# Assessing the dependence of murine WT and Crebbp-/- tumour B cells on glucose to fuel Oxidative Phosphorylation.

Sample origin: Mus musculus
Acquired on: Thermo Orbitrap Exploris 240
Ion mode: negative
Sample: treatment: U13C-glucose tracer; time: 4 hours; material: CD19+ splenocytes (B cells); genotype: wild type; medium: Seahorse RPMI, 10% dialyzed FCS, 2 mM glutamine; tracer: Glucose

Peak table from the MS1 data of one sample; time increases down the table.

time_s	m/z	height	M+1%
200	409.046	3.6e4	-
202	146.046	4.3e4	-
202	160.062	3.3e4	-
207	80.965	6.8e5	-
207	92.035	3.3e5	-
207	74.025	1.0e5	-
207	232.925	9.9e4	-
208	89.024	5.2e5	-
208	199.038	5.2e4	-
208	173.958	4.6e4	-
208	174.955	3.4e4	-
208	172.000	3.5e4	-
211	172.958	4.6e5	-
211	343.063	1.4e5	-
211	411.090	6.9e4	-
212	74.025	9.9e4	-
213	156.964	2.3e5	-
213	340.203	3.7e4	-
213	311.223	3.5e4	-
215	80.965	6.5e5	-
215	154.947	9.6e4	-
217	166.050	5.3e4	-
218	164.072	1.6e5	-
220	106.041	2.2e5	-
220	74.025	1.1e5	-
220	83.025	7.0e4	-
220	107.036	5.0e4	-
222	306.058	6.5e4	-
223	235.954	2.7e5	-
223	444.199	1.8e5	-
223	165.058	1.1e5	-
223	484.164	8.0e4	-
223	322.069	7.7e4	-
223	236.005	7.6e4	-
223	291.024	4.4e4	-
223	254.076	4.1e4	-
224	273.076	5.7e5	8
224	146.966	2.6e5	-
224	251.032	1.8e5	-
224	462.120	3.9e4	-
224	343.899	3.7e4	-
225	74.025	9.4e4	-
225	339.927	9.3e4	-
225	473.038	3.9e4	-
226	91.040	2.0e5	-
226	313.931	1.4e5	-
226	161.009	3.9e4	-
227	445.202	4.4e4	-
229	165.058	9.9e4	-
234	126.905	1.9e5	-
235	152.002	1.6e5	-
236	80.965	6.8e5	-
236	135.031	4.4e4	-
237	299.092	3.7e4	-
238	681.249	3.7e4	-
238	470.161	4.1e4	-
239	489.034	1.5e5	17
239	659.267	9.3e4	-
239	238.088	3.7e4	-
240	259.073	3.5e5	10
240	106.041	1.6e5	-
240	426.135	1.3e5	-
240	475.190	1.2e5	-
240	74.025	1.1e5	-
240	497.172	1.1e5	-
240	419.042	5.6e4	-
240	619.302	4.1e4	-
240	141.021	3.8e4	-
241	437.053	8.0e4	-
241	299.066	5.8e4	-
241	238.091	4.2e4	-
242	237.085	7.6e4	-
242	237.099	4.3e4	-
243	413.053	1.5e5	-
243	166.050	5.3e4	-
243	630.130	5.1e4	-
243	515.030	4.2e4	-
246	415.183	3.8e4	-
246	286.010	3.7e4	-
247	185.112	4.0e4	-
249	140.986	8.6e4	-
250	379.978	4.8e4	-
251	302.001	3.6e5	-
252	339.123	1.2e5	-
252	293.997	6.1e4	-
253	371.974	7.2e4	-
253	317.079	4.9e4	-
254	191.020	4.9e5	-
258	372.971	2.6e5	11
258	294.993	2.1e5	-
258	166.057	1.2e5	-
258	166.061	3.7e4	-
258	262.145	3.4e4	-
259	130.087	2.5e5	7
259	165.058	1.0e5	-
259	304.053	3.8e4	-
260	166.051	5.1e4	-
261	172.958	5.8e5	-
263	183.082	1.7e5	-
263	165.058	1.0e5	-
